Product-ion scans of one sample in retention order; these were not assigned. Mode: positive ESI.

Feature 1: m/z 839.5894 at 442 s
[133.0887, 1],[836.6401, 1],
[839.5897, 100]

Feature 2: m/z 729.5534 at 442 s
[85.1038, 8],[87.0463, 5],
[89.0623, 48],[113.1348, 7],
[117.0931, 10],[127.1508, 5],
[131.0715, 6],[133.0889, 100],
[134.0925, 7],[161.1219, 5],
[175.1003, 5],[177.1156, 50],
[183.2148, 17],[221.1435, 11],
[227.2429, 4],[271.2678, 8],
[315.2978, 10],[729.5545, 8]

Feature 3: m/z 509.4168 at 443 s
[71.0886, 10],[83.0899, 5],
[85.1038, 13],[89.0621, 71],
[90.0655, 5],[99.1198, 5],
[107.0727, 4],[113.1366, 4],
[117.0964, 5],[133.0892, 100],
[134.0916, 9],[144.0779, 6],
[177.1164, 38],[183.2156, 5],
[327.2079, 7],[333.1948, 6],
[340.2258, 8],[507.3413, 11]

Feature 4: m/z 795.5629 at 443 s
[795.5630, 100]

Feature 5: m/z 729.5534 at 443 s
[85.1037, 7],[87.0468, 5],
[89.0622, 38],[99.1191, 4],
[113.1349, 5],[117.0936, 7],
[127.1516, 6],[131.0730, 4],
[133.0884, 100],[134.0906, 8],
[141.1658, 4],[175.0995, 6],
[177.1163, 48],[183.2146, 15],
[221.1434, 9],[271.2693, 9],
[315.2976, 7],[547.3453, 5]

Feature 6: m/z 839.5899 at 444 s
[133.0888, 1],[177.1167, 1],
[836.6444, 1],[837.5741, 1],
[839.5895, 100]

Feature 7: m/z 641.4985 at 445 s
[85.1036, 11],[87.0464, 6],
[89.0620, 53],[117.0941, 9],
[127.1510, 8],[133.0889, 100],
[134.0914, 8],[177.1165, 50],
[183.2139, 13],[221.1424, 9],
[265.1688, 5],[271.2685, 6],
[325.2065, 49],[326.2091, 9],
[337.1123, 39],[338.1147, 8],
[340.2263, 5],[459.2914, 6]

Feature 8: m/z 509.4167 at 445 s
[71.0882, 6],[85.1035, 16],
[89.0624, 54],[111.1195, 7],
[113.1344, 6],[127.1521, 8],
[133.0886, 100],[134.0929, 10],
[177.1163, 31],[178.1193, 5],
[183.2141, 10],[221.1439, 8],
[283.1832, 8],[318.2103, 5],
[327.2071, 11],[333.1942, 7],
[340.2239, 7],[433.2098, 5]

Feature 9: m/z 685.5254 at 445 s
[71.0878, 4],[85.1038, 10],
[89.0626, 39],[99.1208, 4],
[113.1337, 5],[117.0941, 9],
[127.1513, 5],[133.0888, 100],
[134.0914, 6],[141.1663, 4],
[177.1157, 43],[183.2143, 17],
[221.1431, 8],[227.2419, 5],
[265.1717, 4],[271.2703, 6],
[315.2947, 4],[384.2559, 5]

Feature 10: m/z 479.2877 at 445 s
[89.0623, 11],[133.0892, 14],
[137.0035, 41],[147.0234, 5],
[177.1174, 8],[191.0155, 17],
[193.0666, 6],[200.9999, 8],
[219.0099, 100],[220.0139, 7],
[237.0208, 11],[275.0743, 7],
[283.1821, 5],[293.0849, 10],
[349.1493, 9],[465.3858, 4],
[476.3207, 4],[477.3315, 5]

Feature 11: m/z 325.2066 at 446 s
[167.0629, 3],[178.9893, 3],
[205.0218, 3],[207.0227, 8],
[249.0502, 3],[251.0503, 5],
[252.0491, 3],[269.1408, 13],
[295.0785, 3],[325.2061, 100]

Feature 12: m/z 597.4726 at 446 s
[71.0892, 5],[85.1035, 9],
[89.0625, 48],[99.1197, 6],
[111.1207, 4],[113.1354, 7],
[117.0938, 8],[127.1509, 6],
[133.0890, 100],[134.0921, 7],
[177.1159, 35],[178.1210, 3],
[183.2145, 12],[221.1416, 5],
[318.2115, 5],[384.2551, 13],
[384.7541, 5],[415.2628, 6]

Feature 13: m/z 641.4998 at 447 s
[71.0885, 6],[85.1043, 12],
[87.0475, 5],[89.0624, 52],
[113.1354, 5],[117.0943, 8],
[127.1522, 7],[133.0893, 100],
[134.0911, 7],[177.1163, 42],
[183.2147, 16],[221.1455, 5],
[271.2714, 5],[325.2061, 18],
[337.1129, 15],[428.2819, 16],
[428.7835, 9],[459.2917, 6]

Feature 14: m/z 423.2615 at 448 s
[134.9873, 12],[152.9984, 46],
[154.0017, 2],[162.9829, 35],
[163.9857, 1],[171.0090, 1],
[180.9939, 100],[181.9975, 5],
[182.9983, 1],[199.0049, 15],
[237.0577, 4],[255.0685, 1],
[311.1319, 2]

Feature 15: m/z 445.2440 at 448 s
[179.0721, 3],[259.0402, 3],
[315.1053, 3],[333.1158, 2],
[389.1801, 5],[443.3458, 100],
[445.2441, 10]

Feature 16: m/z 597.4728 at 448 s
[85.1036, 11],[87.0464, 4],
[89.0625, 68],[99.1208, 4],
[113.1357, 6],[117.0942, 6],
[127.1518, 8],[133.0895, 100],
[134.0918, 8],[177.1163, 47],
[183.2147, 18],[221.1422, 7],
[318.2136, 5],[371.2330, 5],
[384.2547, 41],[384.7570, 14],
[385.2556, 5],[415.2639, 8]

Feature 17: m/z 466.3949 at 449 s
[71.0884, 10],[85.1040, 26],
[89.0628, 96],[107.0731, 6],
[133.0890, 100],[134.0917, 9],
[152.9982, 15],[161.0681, 11],
[162.9829, 16],[177.1169, 26],
[180.9938, 99],[195.1283, 6],
[199.0037, 21],[237.0580, 11],
[239.1507, 5],[252.1722, 49],
[283.1788, 17],[311.1279, 5]

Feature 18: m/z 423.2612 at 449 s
[89.0630, 2],[106.9919, 1],
[133.0894, 2],[134.9872, 13],
[152.9982, 47],[154.0015, 1],
[162.9828, 34],[163.9863, 1],
[180.9937, 100],[181.9974, 4],
[182.9995, 1],[199.0049, 15],
[237.0573, 5],[255.0697, 1],
[311.1331, 1]

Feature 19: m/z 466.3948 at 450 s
[71.0883, 10],[85.1037, 28],
[89.0624, 100],[99.1207, 6],
[113.1363, 6],[133.0886, 98],
[134.0927, 9],[152.9975, 10],
[161.0689, 10],[162.9819, 10],
[177.1162, 28],[180.9937, 61],
[183.2126, 4],[199.0047, 11],
[237.0577, 4],[239.1538, 8],
[252.1719, 28],[283.1819, 14]

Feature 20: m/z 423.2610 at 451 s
[85.1045, 1],[89.0618, 3],
[106.9927, 1],[133.0888, 3],
[134.9871, 12],[152.9981, 49],
[154.0016, 2],[162.9826, 36],
[163.9865, 2],[171.0098, 2],
[180.9935, 100],[181.9970, 4],
[182.9987, 1],[199.0046, 16],
[237.0571, 4],[255.0682, 1],
[311.1323, 1]

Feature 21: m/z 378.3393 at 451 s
[71.0847, 13],[85.1040, 15],
[89.0627, 100],[90.0673, 8],
[107.0740, 9],[133.0882, 71],
[151.1003, 12],[177.1170, 13],
[195.1302, 25],[230.1508, 6],
[277.0980, 6]

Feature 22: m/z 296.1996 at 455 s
[100.9949, 10],[126.0497, 8],
[137.0162, 7],[139.0548, 9],
[145.0175, 12],[161.0694, 42],
[163.0310, 19],[181.0416, 25],
[183.0796, 21],[189.0471, 25],
[205.0985, 35],[207.0568, 48],
[225.0693, 21],[233.0727, 37],
[251.0846, 61],[274.1884, 18],
[277.1013, 46],[296.1998, 100]

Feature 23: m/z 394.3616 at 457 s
[71.0879, 14],[85.1021, 19],
[89.0620, 79],[90.0650, 9],
[133.0892, 98],[151.1004, 22],
[159.1264, 8],[177.1154, 26],
[195.1254, 100],[230.1570, 13]

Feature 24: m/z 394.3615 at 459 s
[71.0882, 11],[89.0618, 100],
[133.0875, 67],[151.0975, 11],
[177.1166, 20],[183.2130, 15],
[195.1279, 72],[196.1296, 12],
[277.1028, 12],[391.7607, 11]

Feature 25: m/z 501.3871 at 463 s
[309.1750, 1],[415.1883, 2],
[433.2053, 1],[434.2096, 1],
[441.3379, 1],[442.2251, 1],
[443.3472, 1],[451.2130, 2],
[459.3022, 1],[498.2867, 3],
[499.3815, 10],[501.3866, 100]

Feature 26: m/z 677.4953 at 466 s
[337.1111, 11],[338.1138, 2],
[365.1436, 22],[366.1458, 5],
[367.1487, 1],[675.4803, 1],
[677.4943, 100]

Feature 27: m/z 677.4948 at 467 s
[337.1124, 13],[338.1155, 2],
[365.1430, 25],[366.1478, 6],
[367.1486, 1],[675.4777, 1],
[677.4944, 100]

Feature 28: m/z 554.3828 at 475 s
[133.0865, 2],[385.1842, 3],
[551.3820, 6],[551.8755, 5],
[552.3694, 4],[554.3839, 100]

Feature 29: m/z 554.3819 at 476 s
[551.3771, 6],[551.6555, 2],
[551.8727, 5],[554.3806, 100]

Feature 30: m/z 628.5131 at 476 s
[85.1045, 22],[89.0624, 34],
[133.0879, 100],[177.1152, 42],
[253.1485, 17],[325.2032, 28],
[407.0616, 19],[415.2622, 40],
[611.4802, 37],[625.0471, 76],
[625.3773, 20],[625.4424, 27],
[626.0047, 20],[626.4764, 23],
[628.5084, 22]

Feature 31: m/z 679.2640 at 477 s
[133.0867, 1],[333.2818, 1],
[337.1110, 47],[338.1151, 10],
[339.1141, 2],[365.1429, 100],
[366.1456, 24],[367.1528, 3],
[677.2535, 1],[677.4961, 49]

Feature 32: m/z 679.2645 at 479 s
[337.0661, 2],[337.1106, 41],
[338.1139, 9],[339.1180, 2],
[365.1429, 90],[366.1453, 18],
[367.1443, 2],[677.2495, 1],
[677.2967, 1],[677.3670, 2],
[677.4943, 100]

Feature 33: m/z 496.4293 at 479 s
[89.0627, 47],[105.0348, 28],
[133.0860, 88],[177.1161, 31],
[261.1173, 30],[283.1776, 31],
[383.1370, 35],[439.2083, 84],
[493.3429, 100],[494.5732, 45]

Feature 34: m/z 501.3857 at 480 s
[121.0608, 1],[133.0913, 1],
[199.0958, 1],[261.1143, 1],
[397.1814, 1],[415.1912, 2],
[433.2023, 4],[451.2149, 1],
[498.3734, 1],[499.3851, 28],
[501.3859, 100]

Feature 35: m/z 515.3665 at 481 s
[347.2221, 3],[385.1372, 3],
[397.2800, 6],[448.1804, 2],
[455.3228, 3],[477.3456, 3],
[513.3708, 21],[515.3666, 100]

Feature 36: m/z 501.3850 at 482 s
[261.1122, 3],[415.1779, 3],
[433.2010, 5],[451.2164, 3],
[498.3689, 2],[499.3840, 41],
[501.3861, 100]

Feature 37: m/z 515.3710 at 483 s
[395.4137, 4],[397.2841, 9],
[399.3161, 3],[448.1806, 3],
[449.1731, 3],[477.3428, 3],
[513.3673, 24],[515.3702, 100]

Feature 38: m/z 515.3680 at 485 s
[283.0762, 4],[285.0931, 4],
[371.2620, 4],[397.2765, 21],
[398.2829, 5],[399.2891, 4],
[455.3276, 4],[513.3806, 20],
[515.3699, 100]

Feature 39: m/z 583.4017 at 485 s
[117.0918, 2],[133.0880, 2],
[267.1631, 3],[331.2097, 2],
[337.1029, 2],[432.2739, 2],
[558.0226, 3],[580.8936, 3],
[581.2567, 2],[581.2933, 2],
[581.4207, 5],[583.4040, 100]

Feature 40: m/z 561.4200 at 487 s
[115.0786, 6],[117.0929, 12],
[175.1286, 5],[559.2950, 5],
[559.3902, 100]

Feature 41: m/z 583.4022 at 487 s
[117.0947, 1],[267.1575, 1],
[371.2457, 2],[558.0340, 2],
[580.3682, 2],[580.6921, 1],
[580.8935, 1],[581.4113, 2],
[583.4036, 100]

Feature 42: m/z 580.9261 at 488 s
[337.1100, 75],[505.3430, 36],
[558.0331, 41],[577.3930, 43],
[577.8964, 51],[578.3607, 36],
[579.3577, 100]

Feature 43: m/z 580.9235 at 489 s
[117.0939, 51],[149.0611, 29],
[265.1463, 37],[267.1557, 44],
[337.1145, 50],[577.4072, 36],
[579.3669, 100]

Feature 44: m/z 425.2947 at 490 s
[152.9956, 5],[162.9877, 5],
[180.9946, 15],[425.2966, 100]

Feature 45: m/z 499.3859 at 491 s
[269.1447, 4],[329.0866, 4],
[385.1565, 18],[386.1549, 4],
[433.2009, 4],[441.2170, 45],
[442.2200, 12],[497.2823, 100],
[497.3651, 32],[499.3866, 76]

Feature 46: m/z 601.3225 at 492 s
[177.0331, 3],[179.0711, 13],
[259.0383, 14],[315.1025, 36],
[316.1069, 5],[427.1943, 2],
[443.1892, 4],[445.2020, 2],
[471.1842, 11],[472.1859, 2],
[499.2529, 10],[500.2552, 3],
[501.2675, 5],[527.2479, 15],
[528.2505, 4],[545.2591, 16],
[546.2615, 4],[601.3224, 100]

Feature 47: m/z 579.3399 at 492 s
[152.9972, 6],[162.9818, 6],
[180.9928, 45],[199.0034, 8],
[216.9932, 7],[219.0089, 7],
[235.0042, 33],[237.0565, 9],
[244.9889, 18],[262.9995, 100],
[264.0027, 9],[281.0104, 4],
[291.0692, 4],[293.1198, 4],
[319.0628, 15],[375.1257, 5],
[393.1386, 7],[449.2019, 8]

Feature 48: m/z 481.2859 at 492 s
[425.2220, 7],[481.2867, 100]

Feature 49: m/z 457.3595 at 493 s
[121.1050, 5],[127.0414, 9],
[133.1031, 4],[153.0189, 12],
[171.0319, 11],[181.0147, 6],
[199.0279, 41],[200.0311, 4],
[217.0391, 7],[421.3581, 3],
[437.3437, 3],[455.3583, 3],
[457.3596, 100]

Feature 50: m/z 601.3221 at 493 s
[177.0325, 2],[179.0708, 12],
[259.0388, 15],[315.1020, 37],
[316.1056, 5],[427.1931, 1],
[443.1894, 4],[445.2054, 2],
[471.1841, 10],[472.1868, 2],
[499.2523, 11],[500.2583, 2],
[501.2677, 5],[527.2476, 16],
[528.2517, 4],[545.2585, 17],
[546.2605, 5],[601.3223, 100]

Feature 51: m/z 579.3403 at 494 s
[152.9973, 6],[162.9820, 7],
[180.9925, 45],[199.0028, 7],
[216.9928, 8],[219.0088, 9],
[235.0041, 36],[237.0559, 8],
[244.9882, 19],[262.9995, 100],
[264.0026, 8],[281.0099, 4],
[291.0683, 4],[319.0633, 15],
[337.0751, 3],[375.1270, 5],
[393.1371, 6],[449.2003, 7]

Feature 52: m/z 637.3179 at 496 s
[147.1189, 6],[189.1679, 1],
[239.0511, 2],[295.1139, 2],
[337.0290, 17],[337.1102, 2],
[338.0350, 2],[393.0931, 29],
[394.0942, 5],[449.1590, 2],
[469.1259, 3],[525.1891, 32],
[526.1926, 7],[527.1938, 2],
[581.2530, 100],[582.2555, 32],
[583.2588, 6],[637.3164, 42]

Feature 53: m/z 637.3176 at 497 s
[147.1188, 7],[189.1660, 2],
[239.0510, 5],[260.9978, 1],
[295.1158, 3],[337.0302, 30],
[338.0344, 3],[393.0935, 40],
[394.0954, 7],[449.1563, 1],
[469.1262, 5],[525.1896, 31],
[526.1937, 10],[527.1935, 2],
[581.2535, 100],[582.2565, 33],
[583.2582, 5],[637.3171, 36]

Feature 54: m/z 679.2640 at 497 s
[337.0295, 8],[337.1107, 50],
[338.1125, 11],[365.1418, 100],
[366.1461, 23],[367.1483, 4],
[393.0918, 14],[394.0966, 2],
[525.1889, 19],[526.1917, 4],
[581.2528, 70],[582.2579, 24],
[583.2559, 5],[637.3143, 53],
[638.3220, 14],[639.3250, 4],
[677.4335, 3],[677.4930, 3]

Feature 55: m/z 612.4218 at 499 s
[169.0271, 2],[179.0750, 2],
[259.0377, 2],[269.1389, 2],
[283.2671, 2],[315.1024, 3],
[331.1013, 2],[337.1046, 1],
[608.8844, 6],[609.3378, 2],
[609.3932, 9],[609.9179, 3],
[610.3634, 2],[610.4160, 3],
[612.4243, 100]

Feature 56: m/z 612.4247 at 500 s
[117.0940, 2],[179.0732, 1],
[209.0593, 1],[265.1240, 3],
[269.1409, 1],[283.2692, 2],
[313.2058, 1],[315.1081, 1],
[389.2608, 1],[401.2955, 1],
[417.2467, 2],[563.3857, 1],
[608.8833, 5],[609.3366, 4],
[609.3871, 6],[609.9049, 3],
[610.3490, 3],[612.4243, 100]

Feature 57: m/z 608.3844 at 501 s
[117.0923, 5],[133.0868, 4],
[169.0294, 5],[209.0616, 9],
[265.1276, 7],[283.2677, 15],
[323.0918, 5],[337.1118, 5],
[365.1416, 4],[401.2911, 7],
[411.1443, 7],[417.2463, 9],
[445.3159, 5],[507.2808, 5],
[603.4221, 7],[605.3425, 7],
[605.4396, 17],[608.3808, 100]

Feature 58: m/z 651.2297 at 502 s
[337.1105, 100],[338.1136, 18],
[339.1139, 2],[445.3262, 1],
[489.3401, 1],[533.3718, 2],
[581.2514, 1],[637.3210, 1],
[647.4834, 4],[648.4855, 10],
[649.4865, 3]

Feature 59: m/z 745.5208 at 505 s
[133.0893, 1],[310.2878, 1],
[337.1024, 1],[338.1293, 1],
[731.5231, 1],[742.5150, 1],
[743.4249, 1],[743.5179, 1],
[745.5198, 100]

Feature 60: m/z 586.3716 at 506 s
[133.0884, 6],[323.0900, 5],
[367.1200, 8],[383.2822, 4],
[401.2926, 6],[427.3109, 6],
[445.3226, 11],[446.3187, 5],
[455.1767, 6],[489.3438, 11],
[499.1908, 5],[533.3744, 5],
[558.0236, 8],[577.4067, 6],
[583.3954, 30],[583.9039, 5],
[584.3946, 18],[586.3660, 100]

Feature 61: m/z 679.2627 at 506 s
[133.0864, 1],[309.2861, 11],
[310.2864, 4],[337.1108, 45],
[338.1143, 9],[339.1188, 1],
[365.1420, 100],[366.1446, 22],
[367.1426, 2],[676.4153, 1],
[676.5098, 1],[677.4234, 1],
[677.5046, 2]

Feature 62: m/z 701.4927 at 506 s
[309.2873, 1],[310.2890, 1],
[365.1434, 2],[419.2332, 1],
[697.9323, 1],[698.4888, 1],
[699.4659, 1],[701.4924, 100]

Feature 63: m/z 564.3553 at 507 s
[133.0912, 5],[151.0196, 4],
[207.1386, 9],[251.1289, 6],
[323.0872, 6],[357.2664, 5],
[367.1197, 8],[401.2977, 12],
[411.1474, 8],[445.3220, 9],
[455.1734, 6],[515.3742, 4],
[533.3776, 8],[559.3921, 8],
[561.3981, 6],[561.4291, 9],
[562.3773, 16],[564.3543, 100]

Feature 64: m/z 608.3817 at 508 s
[115.0763, 6],[125.0012, 9],
[309.2874, 10],[323.0922, 7],
[367.1141, 9],[383.2906, 5],
[411.1478, 7],[427.3076, 6],
[445.3226, 7],[489.3462, 8],
[490.3568, 6],[533.3825, 5],
[577.3933, 6],[605.4189, 10],
[605.4647, 7],[605.9149, 6],
[606.4208, 9],[608.3799, 100]

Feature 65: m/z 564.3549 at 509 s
[125.0034, 10],[207.1397, 17],
[249.1513, 6],[323.0960, 5],
[357.2679, 5],[367.1151, 7],
[401.2913, 5],[411.1502, 11],
[445.3203, 11],[455.1791, 6],
[489.3425, 7],[499.1957, 6],
[507.2859, 6],[533.3719, 8],
[561.3906, 10],[561.8886, 7],
[562.3777, 12],[564.3531, 100]

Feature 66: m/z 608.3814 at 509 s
[125.0004, 5],[309.2826, 86],
[310.2893, 16],[323.0922, 6],
[367.1222, 5],[411.1464, 7],
[445.3112, 6],[455.1727, 5],
[471.3454, 6],[489.3506, 7],
[533.3727, 12],[559.3915, 7],
[577.3992, 6],[603.4140, 6],
[605.4121, 9],[605.9161, 5],
[606.4270, 7],[608.3804, 100]

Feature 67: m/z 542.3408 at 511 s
[125.0007, 10],[151.0168, 6],
[323.0962, 15],[337.1139, 9],
[357.2614, 7],[367.1198, 10],
[401.2949, 16],[402.3010, 7],
[411.1454, 11],[437.2428, 7],
[445.3258, 14],[489.3522, 8],
[499.2025, 8],[515.3624, 8],
[533.3735, 10],[539.3882, 11],
[540.3770, 8],[542.3410, 100]

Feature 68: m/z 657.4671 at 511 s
[133.0871, 2],[169.0309, 3],
[337.1077, 3],[338.1138, 2],
[655.3945, 2],[655.4579, 5],
[657.4650, 100]

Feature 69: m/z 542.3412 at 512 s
[125.0024, 8],[279.0636, 5],
[323.0923, 13],[337.1127, 5],
[357.2682, 5],[367.1186, 10],
[401.2921, 16],[411.1410, 9],
[427.3146, 6],[445.3188, 10],
[455.1694, 8],[471.3402, 6],
[489.3521, 13],[499.2002, 7],
[515.3549, 6],[533.3808, 7],
[539.3774, 11],[542.3375, 100]

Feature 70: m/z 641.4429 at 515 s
[117.0944, 1],[125.0008, 1],
[133.0899, 1],[175.1377, 1],
[186.1257, 1],[305.1588, 1],
[325.2034, 6],[326.2040, 1],
[337.1102, 4],[338.1140, 1],
[389.2501, 1],[447.3021, 1],
[487.3310, 1],[638.4227, 1],
[639.3854, 2],[639.4637, 2],
[639.8949, 2],[641.4440, 100]

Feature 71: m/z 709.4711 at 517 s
[117.0919, 3],[323.0904, 11],
[337.1079, 4],[339.2594, 3],
[365.1411, 73],[366.1451, 15],
[367.1186, 5],[383.2818, 3],
[401.2910, 15],[402.2996, 3],
[445.3199, 12],[705.9427, 3],
[706.3984, 5],[706.4708, 3],
[707.4216, 13],[707.4996, 10],
[707.9207, 4],[709.4708, 100]

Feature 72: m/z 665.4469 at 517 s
[136.0626, 3],[279.0627, 2],
[323.0910, 11],[325.2025, 5],
[339.2556, 3],[357.2649, 5],
[365.1409, 3],[367.1183, 3],
[401.2973, 12],[402.3022, 5],
[445.3199, 5],[463.2501, 3],
[481.2602, 3],[661.8998, 3],
[663.4017, 9],[663.4713, 14],
[663.9044, 5],[665.4462, 100]

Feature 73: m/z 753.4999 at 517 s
[323.0899, 4],[337.1115, 1],
[367.1178, 8],[383.2798, 2],
[401.2947, 5],[411.1346, 1],
[445.2367, 2],[445.3205, 11],
[446.3233, 4],[489.3550, 4],
[507.2797, 2],[525.2983, 1],
[533.3733, 1],[750.5458, 2],
[751.4512, 4],[751.5214, 7],
[751.9668, 2],[753.4998, 100]

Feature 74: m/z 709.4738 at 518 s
[323.0909, 10],[337.1130, 3],
[365.1407, 67],[366.1442, 11],
[367.1163, 5],[383.2853, 3],
[401.2946, 13],[402.2983, 3],
[445.3198, 10],[446.3150, 2],
[489.3491, 2],[507.2833, 2],
[706.3875, 4],[706.5248, 2],
[707.4131, 6],[707.4993, 10],
[707.9236, 5],[709.4719, 100]

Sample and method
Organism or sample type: Homo sapiens
Mass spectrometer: maXis
Preparation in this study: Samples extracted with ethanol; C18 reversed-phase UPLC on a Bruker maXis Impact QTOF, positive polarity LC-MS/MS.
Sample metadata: material: skin swab; method: C18 RP-UPLC maXis Impact positive mode; clinical group: healthy late preterm infant
Tags: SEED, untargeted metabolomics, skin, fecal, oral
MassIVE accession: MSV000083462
